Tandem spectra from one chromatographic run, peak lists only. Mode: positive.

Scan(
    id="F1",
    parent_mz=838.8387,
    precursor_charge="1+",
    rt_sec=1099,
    peaks=[(90.977, 63), (95.086, 17), (158.964, 45), (206.786, 30), (226.951, 100), (362.926, 8), (430.912, 22), (498.896, 6), (551.501, 9), (565.516, 23)]
)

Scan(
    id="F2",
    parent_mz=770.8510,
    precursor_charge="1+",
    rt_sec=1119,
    peaks=[(90.977, 78), (158.964, 62), (184.073, 5), (226.951, 100), (362.925, 24), (430.914, 30), (577.585, 8)]
)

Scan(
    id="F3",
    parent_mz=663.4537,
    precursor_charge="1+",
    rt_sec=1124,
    peaks=[(57.071, 14), (323.159, 4), (327.078, 34), (383.140, 35), (439.204, 46), (495.266, 100), (551.327, 26), (607.394, 31), (651.201, 3), (663.453, 29)]
)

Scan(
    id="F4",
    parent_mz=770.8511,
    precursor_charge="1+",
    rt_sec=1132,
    peaks=[(90.977, 75), (158.964, 57), (226.952, 100), (281.254, 7), (294.939, 5), (362.926, 10), (430.914, 38), (461.302, 5)]
)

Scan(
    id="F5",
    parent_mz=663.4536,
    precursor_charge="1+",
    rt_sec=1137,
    peaks=[(57.071, 16), (327.077, 41), (383.141, 37), (439.204, 46), (495.266, 100), (551.326, 25), (607.388, 35), (663.450, 27)]
)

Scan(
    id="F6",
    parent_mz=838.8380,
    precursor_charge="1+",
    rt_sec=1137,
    peaks=[(90.977, 63), (95.086, 7), (158.964, 61), (206.802, 36), (226.951, 100), (362.925, 20), (430.912, 31), (537.486, 6), (551.503, 16), (565.517, 19)]
)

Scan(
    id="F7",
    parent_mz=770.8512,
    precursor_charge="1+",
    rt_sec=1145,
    peaks=[(72.086, 5), (77.106, 5), (90.977, 81), (125.874, 4), (158.964, 56), (206.884, 30), (226.951, 100), (362.926, 24), (430.915, 35), (498.900, 8)]
)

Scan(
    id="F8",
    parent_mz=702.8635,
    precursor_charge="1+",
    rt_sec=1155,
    peaks=[(66.072, 2), (90.977, 89), (158.964, 59), (226.951, 100), (294.939, 11), (362.925, 35), (396.805, 2), (430.912, 32), (631.708, 3)]
)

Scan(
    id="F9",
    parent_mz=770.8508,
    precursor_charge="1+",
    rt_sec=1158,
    peaks=[(90.977, 96), (158.964, 62), (206.865, 13), (206.889, 21), (216.940, 4), (226.951, 100), (362.927, 32), (430.917, 31)]
)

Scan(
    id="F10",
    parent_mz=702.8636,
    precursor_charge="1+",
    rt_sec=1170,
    peaks=[(90.977, 75), (158.964, 66), (206.867, 9), (206.891, 8), (226.085, 2), (226.951, 100), (294.938, 4), (362.926, 34), (428.815, 3), (430.914, 32)]
)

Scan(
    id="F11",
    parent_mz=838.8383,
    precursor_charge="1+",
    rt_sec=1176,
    peaks=[(90.977, 69), (95.086, 5), (158.964, 70), (206.789, 24), (226.951, 100), (362.926, 19), (430.914, 29), (498.905, 6), (551.499, 9), (565.515, 20)]
)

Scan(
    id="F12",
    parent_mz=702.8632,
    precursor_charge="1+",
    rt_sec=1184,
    peaks=[(90.977, 72), (158.964, 58), (226.951, 100), (267.025, 2), (294.940, 5), (362.925, 29), (375.972, 2), (430.912, 33), (486.386, 2), (496.798, 3)]
)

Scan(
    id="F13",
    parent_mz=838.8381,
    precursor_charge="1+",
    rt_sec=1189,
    peaks=[(90.977, 61), (158.964, 52), (206.787, 18), (206.811, 13), (226.927, 7), (226.951, 100), (362.925, 13), (430.914, 32), (551.500, 8), (565.512, 8)]
)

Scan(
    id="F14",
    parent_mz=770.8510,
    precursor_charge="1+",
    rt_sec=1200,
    peaks=[(73.968, 5), (90.977, 81), (158.964, 54), (226.951, 100), (252.084, 5), (362.925, 25), (430.916, 29), (498.897, 5), (568.244, 4), (768.841, 6)]
)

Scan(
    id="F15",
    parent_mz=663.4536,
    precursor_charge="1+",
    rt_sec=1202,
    peaks=[(57.071, 14), (205.100, 3), (323.159, 4), (327.078, 45), (383.140, 44), (439.202, 52), (495.266, 100), (551.327, 33), (607.389, 42), (663.453, 28)]
)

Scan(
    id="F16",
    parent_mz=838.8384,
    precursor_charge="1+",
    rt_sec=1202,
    peaks=[(90.977, 50), (158.964, 53), (206.791, 22), (206.814, 8), (226.951, 100), (362.926, 8), (430.913, 31), (498.904, 14), (565.520, 15), (566.893, 7)]
)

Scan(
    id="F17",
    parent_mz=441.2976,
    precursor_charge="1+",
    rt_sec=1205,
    peaks=[(137.997, 6), (175.891, 7), (209.129, 18), (209.151, 12), (426.074, 6), (441.295, 100)]
)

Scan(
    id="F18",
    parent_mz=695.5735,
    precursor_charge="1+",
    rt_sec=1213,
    peaks=[(59.061, 5), (61.008, 5), (142.013, 5), (327.227, 10), (337.937, 5), (496.595, 6), (582.197, 5), (695.571, 100)]
)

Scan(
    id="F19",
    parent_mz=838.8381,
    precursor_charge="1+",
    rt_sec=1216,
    peaks=[(90.977, 65), (158.964, 53), (226.951, 100), (362.927, 14), (391.391, 4), (430.915, 33), (498.897, 5), (551.502, 6), (565.517, 6), (566.886, 5)]
)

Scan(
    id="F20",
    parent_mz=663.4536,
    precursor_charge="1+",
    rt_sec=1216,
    peaks=[(57.070, 19), (206.785, 8), (206.809, 26), (327.077, 46), (383.140, 37), (439.203, 65), (495.266, 100), (551.328, 37), (607.387, 41), (663.454, 35)]
)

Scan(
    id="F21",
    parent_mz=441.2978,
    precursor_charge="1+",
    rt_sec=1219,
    peaks=[(137.995, 5), (153.103, 5), (270.242, 5), (278.765, 5), (393.972, 6), (408.721, 5), (441.296, 100)]
)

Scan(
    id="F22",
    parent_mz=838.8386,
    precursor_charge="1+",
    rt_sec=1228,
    peaks=[(90.977, 57), (158.964, 58), (226.951, 100), (362.926, 17), (430.912, 23), (498.903, 11), (566.886, 4), (642.252, 4), (758.706, 3)]
)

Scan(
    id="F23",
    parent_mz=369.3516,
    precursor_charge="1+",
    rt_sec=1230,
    peaks=[(69.070, 7), (81.070, 17), (83.086, 7), (95.086, 20), (107.086, 7), (109.101, 21), (135.117, 20), (147.117, 28), (161.133, 27), (369.350, 100)]
)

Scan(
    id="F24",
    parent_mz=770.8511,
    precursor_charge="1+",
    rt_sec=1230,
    peaks=[(90.977, 98), (142.185, 4), (158.964, 70), (184.074, 15), (226.951, 100), (231.023, 4), (258.121, 5), (362.925, 35), (430.914, 32), (498.902, 7)]
)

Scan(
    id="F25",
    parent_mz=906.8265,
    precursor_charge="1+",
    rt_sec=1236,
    peaks=[(90.977, 53), (118.869, 6), (158.965, 42), (208.004, 25), (226.952, 100), (362.926, 12), (430.911, 12), (446.877, 7), (498.900, 23), (622.529, 6)]
)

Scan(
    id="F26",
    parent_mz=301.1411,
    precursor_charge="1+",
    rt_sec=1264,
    peaks=[(62.997, 2), (164.920, 12), (273.121, 3), (301.141, 100)]
)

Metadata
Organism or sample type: Homo sapiens
Mass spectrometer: Q-Exactive HF
Study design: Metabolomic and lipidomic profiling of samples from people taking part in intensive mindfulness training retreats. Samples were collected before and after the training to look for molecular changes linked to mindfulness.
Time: after training
Treatment: after mindfulness training
Project: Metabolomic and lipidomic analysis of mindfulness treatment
